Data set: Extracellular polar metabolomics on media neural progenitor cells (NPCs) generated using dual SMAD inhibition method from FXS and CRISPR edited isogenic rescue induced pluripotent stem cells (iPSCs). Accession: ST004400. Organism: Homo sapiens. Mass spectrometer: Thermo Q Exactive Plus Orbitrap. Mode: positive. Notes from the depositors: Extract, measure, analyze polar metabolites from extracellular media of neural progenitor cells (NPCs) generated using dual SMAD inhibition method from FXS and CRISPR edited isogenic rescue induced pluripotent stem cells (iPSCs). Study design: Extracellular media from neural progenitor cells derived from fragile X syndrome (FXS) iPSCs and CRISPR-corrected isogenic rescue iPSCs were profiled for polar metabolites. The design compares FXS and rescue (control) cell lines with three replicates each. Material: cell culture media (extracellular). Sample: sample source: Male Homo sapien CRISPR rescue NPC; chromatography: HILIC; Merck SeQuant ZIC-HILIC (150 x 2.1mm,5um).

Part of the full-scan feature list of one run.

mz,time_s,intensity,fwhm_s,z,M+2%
236.139,645,4.3e4,22,-,-
227.102,645,3.0e4,9,-,-
164.920,646,1.4e5,9,-,-
180.087,646,8.2e4,123,-,-
130.106,646,4.7e4,24,-,-
262.887,648,1.3e5,17,-,-
122.060,648,4.7e4,14,-,-
186.076,648,3.7e4,22,-,-
218.974,649,1.3e5,22,-,-
297.897,649,8.0e4,16,-,-
244.023,649,7.2e4,20,-,-
195.088,649,4.2e4,12,-,-
195.106,651,2.3e5,19,-,-
222.116,651,1.3e5,17,-,-
212.083,651,6.4e4,7,-,-
276.964,651,4.6e4,9,-,-
313.175,651,4.4e4,37,-,-
248.112,651,4.4e4,10,-,-
284.196,652,2.1e5,19,1,-
214.098,652,8.2e4,20,-,-
172.169,652,5.3e4,32,-,-
215.094,652,4.7e4,13,-,-
429.278,652,4.6e4,13,-,-
184.073,652,4.0e4,9,-,-
115.050,652,3.6e4,16,-,-
136.067,652,3.6e4,27,-,-
147.068,652,3.4e4,7,-,-
96.064,652,3.2e4,7,-,-
202.997,654,1.4e5,22,-,-
144.065,654,1.4e5,6,-,-
220.915,654,8.6e4,14,-,-
292.942,654,7.5e4,13,-,-
159.076,654,6.5e4,176,-,-
213.094,654,6.4e4,14,-,-
296.045,654,3.8e4,26,-,-
142.938,655,2.3e5,20,-,-
260.001,655,8.6e4,20,-,-
166.014,655,7.3e4,12,-,-
229.118,655,6.6e4,163,-,-
365.207,655,5.1e4,19,-,-
308.091,655,4.4e4,14,-,-
123.059,655,4.3e4,13,-,-
166.105,655,3.6e4,24,-,-
228.134,655,2.7e4,12,-,-
212.104,656,6.6e4,12,-,-
204.087,656,5.2e4,74,-,-
196.107,656,5.0e4,12,-,-
148.060,656,4.8e4,22,-,-
87.044,656,4.7e4,23,-,-
221.007,656,4.6e4,17,-,-
127.050,656,3.8e4,19,-,-
175.108,656,3.8e4,19,-,-
178.086,656,3.7e4,13,-,-
105.067,656,3.6e4,35,-,-
210.133,656,3.5e4,13,-,-
164.070,656,3.5e4,10,-,-
91.055,658,1.0e5,12,-,-
196.116,658,6.8e4,84,-,-
240.956,658,6.8e4,19,-,-
168.102,658,3.6e4,7,-,-
269.210,658,3.1e4,9,-,-
171.138,658,2.9e4,12,-,-
164.092,659,7.9e4,88,-,-
115.095,659,4.8e4,23,-,-
97.040,659,4.6e4,52,-,-
149.082,659,3.6e4,16,-,-
177.095,659,3.4e4,17,-,-
224.979,661,8.1e4,10,-,-
316.189,661,5.7e4,14,-,-
122.086,661,4.7e4,39,-,-
202.107,661,4.3e4,33,-,-
122.096,661,4.1e4,40,-,-
251.096,662,1.1e5,25,-,-
168.138,662,4.1e4,40,-,-
101.116,662,3.8e4,24,-,-
133.133,662,3.6e4,13,-,-
150.095,662,3.4e4,6,-,-
151.086,664,2.2e5,138,-,-
75.094,664,4.3e4,39,-,-
188.129,664,3.4e4,13,-,-
383.217,665,5.3e4,37,-,-
116.118,665,4.7e4,26,-,-
126.128,665,3.5e4,10,-,-
197.128,667,1.3e5,92,-,-
167.081,667,1.2e5,163,-,-
136.076,667,5.8e4,58,-,-
202.155,667,3.2e4,14,-,-
213.123,668,3.5e5,82,1,-
250.093,668,2.4e5,69,-,-
164.128,668,1.5e5,26,-,-
197.092,668,5.7e4,43,-,-
365.105,668,4.9e4,30,-,-
178.105,668,4.7e4,36,-,-
168.149,668,4.5e4,10,-,-
172.133,668,3.9e4,29,-,-
100.040,668,3.9e4,22,-,-
152.057,669,6.6e4,117,-,-
158.117,669,6.2e4,170,-,-
142.105,669,6.2e4,129,-,-
150.091,669,6.1e4,94,-,-
129.055,669,5.7e4,39,-,-
236.139,669,4.3e4,38,-,-
165.068,669,4.3e4,45,-,-
215.139,669,4.0e4,13,-,-
155.982,669,3.8e4,13,-,-
192.102,669,3.1e4,23,-,-
150.077,671,1.5e5,36,-,-
208.165,671,4.0e4,23,-,-
163.075,671,3.6e4,22,-,-
272.185,671,3.3e4,14,-,-
213.171,672,3.8e4,33,-,-
205.086,672,3.4e4,12,-,-
209.092,675,6.2e4,110,-,-
204.123,677,6.3e4,59,-,-
222.123,677,5.9e4,118,-,-
137.107,677,5.6e4,130,-,-
206.067,677,4.9e4,42,-,-
118.092,677,4.2e4,35,-,-
128.082,677,3.6e4,32,-,-
220.925,678,9.9e4,84,-,-
115.095,678,4.5e4,13,-,-
116.090,678,4.3e4,29,-,-
127.050,678,4.0e4,12,-,-
417.376,678,3.7e4,12,-,-
223.107,678,3.3e4,16,-,-
105.099,680,9.4e4,27,-,-
122.006,680,6.8e4,81,-,-
278.994,680,4.7e4,35,-,-
148.144,680,4.1e4,25,-,-
201.160,680,3.5e4,10,-,-
105.106,681,9.1e4,39,-,-
142.134,681,6.2e4,114,-,-
184.144,681,5.4e4,22,-,-
150.055,681,4.7e4,14,-,-
115.106,681,4.0e4,22,-,-
189.160,682,1.6e5,38,-,-
88.079,682,9.7e4,27,-,-
140.070,682,6.1e4,16,-,-
150.112,682,5.2e4,75,-,-
196.144,682,3.4e4,7,-,-
91.055,684,1.2e5,19,-,-
240.142,684,3.1e4,19,-,-
133.097,685,2.3e5,45,-,-
156.138,685,5.4e4,166,-,-
326.228,685,4.5e4,13,-,-
178.035,685,4.3e4,14,-,-
172.169,685,3.7e4,33,-,-
475.956,685,3.0e4,10,-,-
142.948,687,6.9e4,113,-,-
172.112,687,4.3e4,17,-,-
274.994,687,4.3e4,20,-,-
193.122,687,3.6e4,20,-,-
126.128,687,3.6e4,39,-,-
164.070,687,3.2e4,12,-,-
210.133,688,4.1e4,13,-,-
173.201,688,4.0e4,13,-,-
178.105,688,3.3e4,9,-,-
140.959,690,4.1e4,27,-,-
140.021,690,3.8e4,35,-,-
147.068,690,3.6e4,14,-,-
107.107,691,3.3e4,9,-,-
143.048,691,3.2e4,12,-,-
106.109,692,3.8e4,13,-,-
152.107,692,3.3e4,13,-,-
203.006,694,7.4e4,81,-,-
105.115,694,4.8e4,29,-,-
197.008,694,4.4e4,61,-,-
298.902,694,3.7e4,22,-,-
82.066,695,5.7e4,51,-,-
174.160,697,5.2e4,49,-,-
130.106,697,4.2e4,20,-,-
96.958,698,6.5e4,72,-,-
180.044,698,6.3e4,123,-,-
202.107,698,5.5e4,71,-,-
365.206,698,4.4e4,20,-,-
147.149,698,4.0e4,22,-,-
179.081,700,5.4e4,97,-,-
188.092,700,5.3e4,80,-,-
197.092,700,5.3e4,27,-,-
133.079,700,4.7e4,95,-,-
225.123,700,3.5e4,17,-,-
189.134,701,5.8e4,16,-,-
144.927,701,5.2e4,48,-,-
172.133,701,4.9e4,81,-,-
278.247,701,4.6e4,43,-,-
212.084,701,3.9e4,30,-,-
112.039,701,3.9e4,22,-,-
147.068,701,3.8e4,30,-,-
128.953,703,2.6e5,80,-,-
132.089,703,4.5e4,62,-,-
157.028,703,4.4e4,30,-,-
261.087,703,4.4e4,17,-,-
95.086,703,3.9e4,27,-,-
268.089,703,3.4e4,16,-,-
116.118,706,4.0e4,17,-,-
213.171,706,3.7e4,10,-,-
149.082,706,3.4e4,14,-,-
132.113,706,3.2e4,17,-,-
97.040,707,5.2e4,10,-,-
131.085,708,3.5e5,255,-,-
